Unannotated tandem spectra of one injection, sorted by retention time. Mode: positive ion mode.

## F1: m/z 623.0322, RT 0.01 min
289.943, 6
331.954, 12
351.961, 8
393.970, 22
413.977, 14
415.973, 12
455.987, 18
457.983, 7
475.993, 21
477.989, 31
540.006, 90
541.010, 11
558.016, 30
623.032, 100

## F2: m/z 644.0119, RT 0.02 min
149.059, 10
150.062, 3
365.139, 3
383.890, 4
416.841, 4
516.763, 5
568.783, 6
582.024, 5
602.019, 7
603.038, 6
641.018, 4
641.762, 4
644.013, 100

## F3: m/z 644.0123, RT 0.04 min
105.031, 4
149.058, 25
315.144, 4
379.018, 4
402.888, 3
445.778, 4
465.977, 4
478.874, 3
515.770, 4
542.035, 4
569.793, 4
580.110, 5
602.027, 11
644.009, 100

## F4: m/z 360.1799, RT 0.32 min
105.034, 100
143.020, 6
149.060, 27
163.076, 83
164.079, 18
169.982, 6
203.938, 7
211.066, 6
242.012, 5
247.025, 6
291.008, 5
298.883, 6
306.911, 5
332.223, 5

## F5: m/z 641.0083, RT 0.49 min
126.001, 42
267.939, 35
352.024, 33
371.960, 34
393.961, 39
489.782, 30
496.898, 29
521.954, 34
524.838, 29
530.983, 33
538.001, 41
539.980, 31
582.001, 34
602.018, 100

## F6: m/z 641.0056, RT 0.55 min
305.023, 30
331.004, 29
374.841, 36
425.066, 31
455.994, 31
460.172, 26
504.429, 29
538.008, 30
538.722, 23
540.997, 35
551.771, 24
582.026, 23
602.035, 100
623.033, 25

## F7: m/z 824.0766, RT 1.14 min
177.010, 3
203.052, 70
204.054, 4
205.066, 2
465.895, 2
622.046, 5
643.929, 4
644.010, 100
645.014, 14

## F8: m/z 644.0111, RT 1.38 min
149.058, 21
191.097, 4
283.864, 4
315.122, 5
338.131, 5
378.871, 4
437.026, 3
443.260, 4
446.911, 4
464.759, 4
498.755, 4
579.934, 3
601.989, 4
644.013, 100

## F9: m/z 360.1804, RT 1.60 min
105.034, 66
149.069, 6
163.078, 100
164.080, 8
165.083, 17
171.112, 5
234.850, 7
282.913, 5
283.002, 5
313.165, 6
331.207, 7

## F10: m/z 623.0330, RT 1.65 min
289.943, 8
331.954, 12
351.959, 8
393.970, 22
413.977, 14
415.973, 13
455.988, 20
457.984, 6
475.994, 21
477.989, 37
540.005, 90
541.009, 10
558.018, 31
623.033, 100

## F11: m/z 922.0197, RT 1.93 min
301.158, 4
303.029, 3
321.932, 3
508.816, 3
569.464, 4
622.026, 4
643.977, 5
644.020, 3
715.387, 5
789.982, 4
922.008, 100

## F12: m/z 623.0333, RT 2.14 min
289.945, 6
331.954, 11
351.960, 9
393.972, 23
413.979, 12
415.972, 14
455.989, 17
457.985, 6
475.995, 21
477.990, 38
540.008, 98
541.013, 10
558.018, 29
623.034, 100

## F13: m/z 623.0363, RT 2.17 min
289.944, 8
331.953, 12
351.959, 9
393.970, 24
413.976, 15
415.972, 14
455.987, 23
457.983, 6
475.993, 24
477.990, 38
540.006, 95
541.009, 11
558.015, 29
623.030, 100

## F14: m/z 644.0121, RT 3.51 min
149.058, 12
237.943, 3
348.778, 3
373.970, 3
446.819, 3
457.987, 3
492.766, 3
506.818, 3
602.006, 7
644.013, 100

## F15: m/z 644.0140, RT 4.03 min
149.065, 7
149.127, 5
248.080, 3
296.927, 4
500.737, 3
583.055, 6
602.037, 7
603.070, 4
644.014, 100

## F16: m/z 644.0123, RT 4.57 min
149.060, 12
252.856, 3
325.798, 3
362.044, 3
412.881, 3
452.912, 4
458.787, 3
461.812, 3
471.171, 3
471.860, 3
497.971, 3
581.997, 3
602.023, 4
644.010, 100

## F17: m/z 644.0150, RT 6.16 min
149.061, 10
206.244, 4
304.985, 4
352.853, 5
443.729, 5
511.891, 5
528.413, 4
556.968, 5
588.094, 4
602.030, 6
637.967, 5
644.009, 100

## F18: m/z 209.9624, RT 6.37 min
105.034, 37
130.926, 29
132.939, 9
148.938, 26
154.071, 9
158.932, 19
164.947, 12
166.945, 100
180.930, 13
184.956, 71
185.959, 13
202.965, 97
203.961, 16
204.947, 18

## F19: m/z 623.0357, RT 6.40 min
289.942, 8
331.954, 13
351.961, 10
393.970, 24
413.977, 16
415.972, 14
455.987, 21
457.982, 8
475.994, 23
477.989, 38
540.005, 100
541.006, 12
558.017, 33
623.031, 98

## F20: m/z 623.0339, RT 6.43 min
289.943, 8
331.954, 13
351.961, 9
393.972, 24
413.976, 15
415.973, 15
455.987, 20
457.981, 7
475.994, 22
477.990, 35
540.006, 93
541.009, 10
558.017, 29
623.031, 100

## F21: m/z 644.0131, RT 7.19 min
149.065, 12
165.054, 4
433.799, 6
493.125, 3
602.024, 10
622.996, 4
644.012, 100

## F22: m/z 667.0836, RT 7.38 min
477.989, 4
539.998, 13
558.017, 3
622.025, 100
623.026, 20
624.035, 4

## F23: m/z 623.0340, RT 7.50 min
289.943, 7
331.953, 10
351.962, 7
393.971, 21
413.976, 14
415.974, 12
455.988, 18
457.983, 6
475.994, 23
477.990, 39
540.006, 91
541.011, 11
558.019, 29
623.033, 100

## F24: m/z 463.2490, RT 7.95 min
105.028, 8
112.114, 9
216.051, 7
240.152, 8
243.056, 8
257.033, 7
280.154, 15
298.166, 11
343.153, 8
400.180, 7
416.164, 7
418.187, 100
419.192, 15
463.246, 68

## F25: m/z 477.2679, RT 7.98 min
194.118, 8
266.176, 9
267.174, 9
276.151, 14
294.167, 13
295.169, 10
312.181, 11
372.369, 7
414.187, 13
418.190, 17
432.201, 93
433.207, 19
434.200, 11
477.262, 100

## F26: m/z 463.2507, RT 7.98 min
105.030, 6
222.123, 9
249.157, 8
254.171, 6
280.153, 22
281.158, 8
298.161, 10
312.116, 7
356.132, 6
400.176, 14
416.172, 8
418.186, 89
419.189, 29
463.247, 100

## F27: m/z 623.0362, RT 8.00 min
289.942, 7
331.953, 13
351.959, 7
393.971, 22
413.976, 16
415.972, 12
455.987, 17
475.994, 23
477.989, 39
540.005, 92
541.008, 10
558.016, 33
559.016, 6
623.030, 100

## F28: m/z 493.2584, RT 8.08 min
148.076, 3
167.118, 4
192.113, 4
266.183, 3
267.197, 3
294.175, 6
307.159, 4
386.201, 5
414.195, 7
432.207, 100
433.217, 12
434.211, 4
445.203, 4
493.254, 11

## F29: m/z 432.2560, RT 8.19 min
125.072, 26
137.070, 100
181.051, 9
182.127, 87
202.990, 9
221.162, 28
225.106, 14
229.047, 12
238.994, 11
249.161, 32
254.101, 9
294.213, 11
387.191, 21
432.251, 73

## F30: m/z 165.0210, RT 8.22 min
105.036, 23
106.034, 17
107.065, 24
116.060, 16
121.085, 22
133.012, 43
141.968, 18
149.045, 47
151.026, 100

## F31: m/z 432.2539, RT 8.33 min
125.070, 10
137.070, 100
138.072, 6
182.128, 54
183.129, 12
193.130, 6
221.163, 30
238.991, 5
249.160, 12
266.218, 7
294.221, 5
387.192, 19
388.191, 6
432.252, 93

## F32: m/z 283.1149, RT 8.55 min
95.080, 6
109.061, 7
114.064, 7
114.091, 6
128.016, 7
135.019, 7
149.093, 11
162.112, 6
201.097, 6
209.165, 6
252.922, 10
265.144, 35
266.144, 11
283.116, 100

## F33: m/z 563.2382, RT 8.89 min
245.070, 4
263.080, 6
285.130, 100
286.134, 14
301.076, 16
302.075, 3
319.105, 21
320.110, 2

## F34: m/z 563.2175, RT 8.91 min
283.151, 4
285.132, 100
286.136, 13
301.075, 12
302.076, 4
319.109, 3

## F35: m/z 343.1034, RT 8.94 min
105.035, 33
109.105, 11
121.070, 6
132.057, 5
140.053, 10
151.042, 6
163.072, 17
165.048, 6
179.089, 6
181.049, 100
182.050, 9
233.017, 7
262.141, 6
341.192, 7

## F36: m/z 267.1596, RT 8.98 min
123.046, 45
138.019, 43
165.093, 47
189.125, 45
204.140, 36
225.000, 47
240.964, 50
241.024, 97
243.003, 100
244.005, 49
244.926, 38
249.144, 67
258.974, 45
261.007, 44

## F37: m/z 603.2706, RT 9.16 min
227.058, 11
245.069, 35
263.080, 81
264.085, 6
281.090, 9
307.151, 4
413.156, 2
415.164, 100
416.166, 15
417.171, 3
433.173, 9

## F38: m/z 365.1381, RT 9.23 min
107.051, 21
139.112, 22
161.098, 23
186.056, 22
205.119, 27
219.097, 27
251.126, 67
291.152, 23
293.119, 39
317.166, 23
334.757, 21
349.193, 73
363.177, 41
365.138, 100

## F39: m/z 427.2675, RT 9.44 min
111.083, 3
125.097, 3
139.075, 2
145.106, 3
197.069, 3
198.090, 3
211.102, 5
215.105, 3
217.155, 2
239.084, 4
291.116, 2
291.209, 3
425.246, 8
427.266, 100

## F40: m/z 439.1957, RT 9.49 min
131.085, 10
168.068, 10
213.115, 10
217.085, 20
229.142, 14
233.086, 12
293.211, 12
335.215, 11
378.345, 11
419.270, 9
437.207, 12
437.246, 47
437.285, 72
439.195, 100

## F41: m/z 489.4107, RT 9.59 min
145.105, 4
167.107, 4
209.119, 5
213.110, 6
227.124, 4
231.126, 4
291.233, 3
301.146, 3
426.341, 4
442.334, 3
444.347, 100
445.355, 26
446.354, 7
489.408, 46

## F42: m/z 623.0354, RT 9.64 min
289.943, 5
331.954, 9
351.964, 7
393.970, 20
413.976, 12
415.974, 10
455.988, 16
457.982, 8
475.991, 19
477.989, 40
540.006, 98
541.009, 10
558.018, 35
623.032, 100

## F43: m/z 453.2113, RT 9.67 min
209.072, 3
209.087, 3
211.096, 2
227.133, 2
228.243, 2
335.178, 5
349.201, 3
393.226, 3
433.255, 4
436.359, 3
450.255, 3
451.222, 6
451.266, 19
453.209, 100

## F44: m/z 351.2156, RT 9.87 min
107.089, 12
135.080, 13
147.085, 11
177.093, 13
209.111, 10
249.114, 10
249.149, 9
252.180, 9
263.116, 12
267.118, 9
277.143, 12
349.165, 16
349.196, 100
351.213, 47

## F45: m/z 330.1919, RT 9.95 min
95.089, 6
105.034, 22
131.084, 4
149.060, 100
149.096, 4
150.063, 8
151.072, 4
153.089, 4
155.106, 4
211.132, 4
225.045, 4
265.222, 4
293.205, 3
312.321, 4

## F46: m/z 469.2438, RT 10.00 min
107.084, 29
109.064, 35
165.092, 30
185.100, 29
212.102, 32
218.999, 46
228.134, 30
229.078, 30
261.109, 100
453.249, 43
466.246, 35
466.472, 29
467.210, 65
467.258, 66

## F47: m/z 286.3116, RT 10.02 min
95.079, 2
107.087, 2
110.105, 3
119.090, 2
121.100, 3
133.104, 2
135.081, 4
155.067, 2
161.134, 3
205.124, 2
268.297, 13
269.300, 4
284.330, 3
286.309, 100

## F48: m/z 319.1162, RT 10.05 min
95.089, 6
113.060, 6
121.068, 5
139.077, 5
149.083, 6
165.124, 6
197.199, 6
209.046, 5
225.132, 5
261.106, 5
266.191, 5
299.113, 6
299.144, 5
319.114, 100

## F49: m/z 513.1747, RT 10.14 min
119.086, 4
121.101, 6
183.105, 5
184.068, 4
259.091, 4
277.105, 7
319.230, 4
321.238, 5
323.184, 4
393.228, 6
453.239, 4
511.281, 7
511.313, 5
513.172, 100

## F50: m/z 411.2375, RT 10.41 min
109.103, 9
125.095, 8
135.114, 15
147.115, 8
149.057, 9
149.131, 14
266.142, 9
291.193, 49
350.217, 8
351.213, 100
352.224, 13
359.130, 10
409.266, 12
411.234, 89

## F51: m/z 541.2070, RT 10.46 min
149.058, 3
173.077, 6
277.102, 19
321.094, 18
322.097, 3
419.172, 6
420.166, 3
421.259, 4
425.117, 25
426.130, 7
481.275, 4
521.300, 3
539.305, 10
541.202, 100

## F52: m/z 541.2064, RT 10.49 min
95.086, 11
102.094, 11
149.095, 11
151.109, 16
173.079, 27
259.163, 13
277.104, 14
321.094, 35
419.172, 16
421.252, 10
425.127, 14
481.275, 24
539.309, 30
541.202, 100

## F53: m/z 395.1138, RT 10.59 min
109.062, 12
119.057, 9
119.086, 18
123.044, 11
125.094, 13
133.099, 11
145.101, 13
163.110, 13
181.132, 10
209.118, 11
362.198, 9
393.229, 15
393.267, 9
395.113, 100

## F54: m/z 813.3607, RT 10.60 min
183.115, 8
395.107, 8
437.192, 27
633.313, 13
693.299, 11
693.343, 14
694.312, 9
751.335, 9
753.328, 37
754.329, 11
754.369, 12
755.329, 9
811.373, 13
813.358, 100

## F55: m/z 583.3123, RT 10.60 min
261.221, 7
343.219, 15
401.234, 7
403.243, 22
404.250, 18
461.253, 19
463.266, 31
464.265, 16
521.273, 12
523.285, 51
524.292, 22
525.293, 8
581.326, 30
583.310, 100

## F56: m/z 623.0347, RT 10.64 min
289.946, 8
321.200, 7
331.954, 11
351.963, 8
393.970, 26
413.978, 20
415.975, 15
455.988, 20
475.994, 20
477.990, 32
540.007, 91
541.010, 10
558.017, 30
623.033, 100

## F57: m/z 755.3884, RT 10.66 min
409.218, 10
411.245, 10
413.289, 10
437.196, 29
438.198, 19
455.272, 9
515.298, 17
575.309, 8
635.338, 20
695.365, 59
696.363, 19
753.367, 12
753.440, 12
755.378, 100

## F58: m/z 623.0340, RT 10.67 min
287.948, 7
331.953, 15
351.958, 9
393.970, 20
413.977, 16
415.968, 13
455.988, 16
457.983, 7
475.993, 20
477.988, 35
540.006, 92
541.012, 12
558.017, 33
623.034, 100

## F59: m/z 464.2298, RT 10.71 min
95.052, 3
105.032, 14
105.074, 3
149.060, 100
150.062, 9
151.063, 3
167.069, 13
168.073, 4
207.174, 3
299.069, 3
300.076, 2
340.355, 3
407.206, 2
409.278, 2

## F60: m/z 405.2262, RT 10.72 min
107.083, 8
109.096, 7
125.094, 8
127.108, 4
149.058, 17
171.010, 13
171.100, 4
174.974, 5
189.108, 4
201.148, 9
225.043, 4
227.128, 6
403.241, 5
405.226, 100

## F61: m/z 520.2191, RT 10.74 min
105.034, 6
121.099, 3
149.059, 100
149.129, 3
150.063, 4
163.150, 3
193.086, 7
321.199, 3
461.246, 3
462.254, 4
517.280, 4
517.325, 9
518.283, 4
518.322, 3

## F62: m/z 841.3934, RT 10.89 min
279.218, 31
337.103, 56
339.233, 43
381.129, 79
382.142, 26
399.253, 28
420.334, 30
525.235, 25
661.356, 42
721.350, 46
722.352, 37
781.390, 100
782.386, 53
839.423, 37

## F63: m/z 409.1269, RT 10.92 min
97.101, 17
119.083, 14
149.060, 11
153.005, 14
155.018, 36
171.011, 39
172.013, 14
205.193, 11
225.042, 12
291.194, 18
351.221, 10
372.260, 12
407.296, 12
409.125, 100

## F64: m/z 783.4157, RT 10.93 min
337.104, 9
381.133, 15
543.323, 5
601.330, 5
603.344, 9
604.349, 4
661.360, 5
663.377, 10
664.374, 8
721.378, 12
723.393, 29
724.389, 9
781.397, 24
783.414, 100

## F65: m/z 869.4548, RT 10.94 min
241.156, 5
337.103, 6
381.134, 7
569.352, 5
629.364, 5
689.382, 9
749.404, 9
750.405, 5
807.418, 9
808.406, 5
809.421, 35
810.435, 12
867.433, 26
869.449, 100

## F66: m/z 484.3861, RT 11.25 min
105.038, 7
133.085, 100
134.090, 7
163.077, 15
177.111, 59
184.072, 6
195.125, 7
221.139, 20
239.146, 10
253.984, 11
283.172, 24
327.203, 67
328.207, 9
467.359, 8

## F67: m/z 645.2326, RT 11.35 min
243.101, 2
277.103, 8
365.135, 100
366.138, 24
367.139, 2
425.121, 7
523.201, 3
645.230, 24

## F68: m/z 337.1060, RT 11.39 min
95.087, 6
100.077, 7
147.116, 9
151.113, 9
195.111, 6
205.122, 7
211.006, 7
223.167, 6
227.081, 7
277.213, 6
283.141, 12
306.168, 5
335.250, 5
337.105, 100

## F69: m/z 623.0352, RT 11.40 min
289.941, 8
331.955, 8
351.957, 8
365.133, 8
393.968, 21
413.976, 10
415.976, 9
455.988, 17
475.995, 14
477.989, 34
540.005, 77
541.006, 10
558.019, 28
623.030, 100

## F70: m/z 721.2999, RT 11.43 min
325.289, 2
365.135, 85
366.138, 18
367.143, 4
379.151, 100
379.242, 6
380.153, 21
381.134, 7
381.260, 6
663.362, 3
665.384, 3

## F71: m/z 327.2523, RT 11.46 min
96.997, 4
106.101, 6
107.084, 5
109.100, 8
110.065, 4
131.052, 5
149.134, 6
169.120, 5
181.109, 5
207.176, 5
280.167, 5
325.216, 5
325.308, 12
327.250, 100

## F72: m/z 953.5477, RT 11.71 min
133.084, 3
554.032, 2
713.469, 3
773.484, 3
833.502, 8
834.500, 2
891.504, 6
893.515, 20
894.527, 8
895.523, 2
949.514, 2
950.509, 3
951.529, 23
953.542, 100

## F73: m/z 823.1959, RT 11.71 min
139.111, 11
189.167, 10
221.154, 13
337.105, 10
554.010, 78
555.016, 16
761.456, 29
762.455, 12
763.455, 13
764.509, 10
765.471, 22
819.463, 17
820.434, 14
821.470, 100

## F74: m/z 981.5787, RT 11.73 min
801.529, 3
802.516, 3
859.525, 4
861.526, 6
917.515, 3
919.536, 9
920.546, 5
921.554, 16
922.559, 6
923.552, 4
977.545, 7
978.549, 7
979.561, 34
981.572, 100

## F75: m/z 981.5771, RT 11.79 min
801.525, 3
859.531, 3
861.537, 8
862.530, 4
919.530, 6
920.537, 4
921.552, 14
922.562, 8
923.568, 2
924.559, 3
977.551, 5
978.550, 6
979.557, 33
981.574, 100

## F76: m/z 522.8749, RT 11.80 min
117.092, 8
175.136, 7
233.078, 12
293.211, 6
401.302, 11
402.309, 7
403.318, 12
461.325, 29
462.330, 8
463.304, 15
463.339, 20
464.338, 13
520.337, 7
521.343, 100

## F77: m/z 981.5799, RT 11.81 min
479.428, 2
801.502, 2
859.515, 3
861.526, 5
862.553, 4
919.537, 6
920.548, 4
921.555, 17
922.555, 8
923.561, 3
977.543, 4
978.540, 5
979.559, 35
981.574, 100

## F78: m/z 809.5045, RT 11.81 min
495.295, 3
629.433, 4
687.439, 6
688.443, 3
689.455, 10
690.465, 4
747.468, 10
748.468, 9
749.481, 23
750.480, 5
805.473, 4
806.470, 5
807.484, 40
809.502, 100

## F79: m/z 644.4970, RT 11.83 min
117.091, 15
133.087, 35
158.981, 14
174.973, 22
177.117, 12
187.146, 11
255.234, 13
305.241, 11
337.106, 47
346.280, 10
361.270, 10
365.136, 100
459.293, 10
644.506, 21

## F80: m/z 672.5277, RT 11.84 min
115.112, 32
173.153, 37
260.167, 27
267.122, 75
306.168, 54
323.184, 100
324.178, 21
365.142, 61
415.179, 24
433.186, 29
471.237, 19
489.249, 16
527.305, 27
616.387, 20

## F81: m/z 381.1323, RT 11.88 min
105.034, 3
180.102, 2
204.080, 3
225.159, 2
232.077, 10
233.082, 3
234.080, 2
234.113, 4
250.086, 3
279.166, 3
291.174, 5
336.224, 7
338.337, 2
381.131, 100

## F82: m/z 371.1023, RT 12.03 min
167.054, 20
169.037, 12
267.000, 46
268.977, 30
269.979, 12
281.051, 15
285.009, 100
286.011, 24
287.006, 19
299.062, 33
300.061, 14
301.069, 14
303.012, 16
368.427, 14

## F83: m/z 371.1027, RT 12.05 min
123.123, 15
149.044, 17
247.008, 15
267.000, 31
268.002, 15
268.977, 28
281.052, 16
283.042, 27
285.007, 100
286.006, 36
287.005, 27
299.063, 60
303.018, 30
304.017, 19

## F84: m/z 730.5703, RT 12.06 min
115.111, 52
125.136, 16
147.118, 25
173.152, 100
231.201, 27
337.108, 81
413.343, 58
418.291, 31
473.359, 18
533.387, 21
727.510, 24
728.471, 25
728.990, 17
730.560, 32

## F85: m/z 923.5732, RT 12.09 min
681.474, 2
801.510, 3
803.527, 6
804.535, 4
861.542, 5
862.535, 3
863.552, 10
864.548, 10
865.546, 2
919.590, 8
920.608, 8
921.472, 2
921.556, 28
923.568, 100

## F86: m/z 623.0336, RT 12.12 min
351.957, 8
353.956, 8
393.971, 16
413.975, 13
415.976, 13
455.987, 15
475.991, 34
477.985, 32
540.006, 92
541.009, 11
558.016, 37
561.341, 8
621.363, 15
623.030, 100

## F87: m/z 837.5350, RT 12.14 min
597.441, 4
715.469, 7
717.482, 10
718.482, 6
775.493, 15
776.494, 5
777.505, 22
778.517, 7
778.549, 6
779.527, 5
834.532, 4
835.426, 5
835.519, 38
837.527, 100

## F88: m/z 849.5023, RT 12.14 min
299.059, 5
355.067, 4
359.026, 3
371.090, 3
669.447, 3
670.444, 4
729.457, 8
730.458, 4
789.476, 18
790.481, 10
791.490, 6
847.482, 7
847.549, 7
849.494, 100

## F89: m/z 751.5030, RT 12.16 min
511.405, 5
569.416, 5
571.392, 7
571.427, 8
629.440, 8
630.434, 6
631.453, 20
632.452, 9
689.455, 23
690.452, 7
691.471, 32
692.452, 14
749.475, 51
751.494, 100

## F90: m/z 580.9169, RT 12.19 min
117.090, 100
175.131, 59
233.174, 71
234.174, 23
291.216, 21
313.188, 27
331.209, 20
337.093, 26
385.233, 20
459.343, 27
505.327, 21
577.415, 25
578.404, 34
579.370, 70

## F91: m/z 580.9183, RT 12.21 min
117.091, 100
175.133, 91
186.123, 24
233.175, 51
291.217, 24
331.208, 35
337.104, 22
389.251, 25
447.285, 24
505.336, 27
521.335, 22
563.379, 22
579.343, 29
579.397, 36

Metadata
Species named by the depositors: Colostethus panamansis
Acquired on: maXis
This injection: medium: R2A broth; setting: ventral skin; extract: ethyl acetate
Study: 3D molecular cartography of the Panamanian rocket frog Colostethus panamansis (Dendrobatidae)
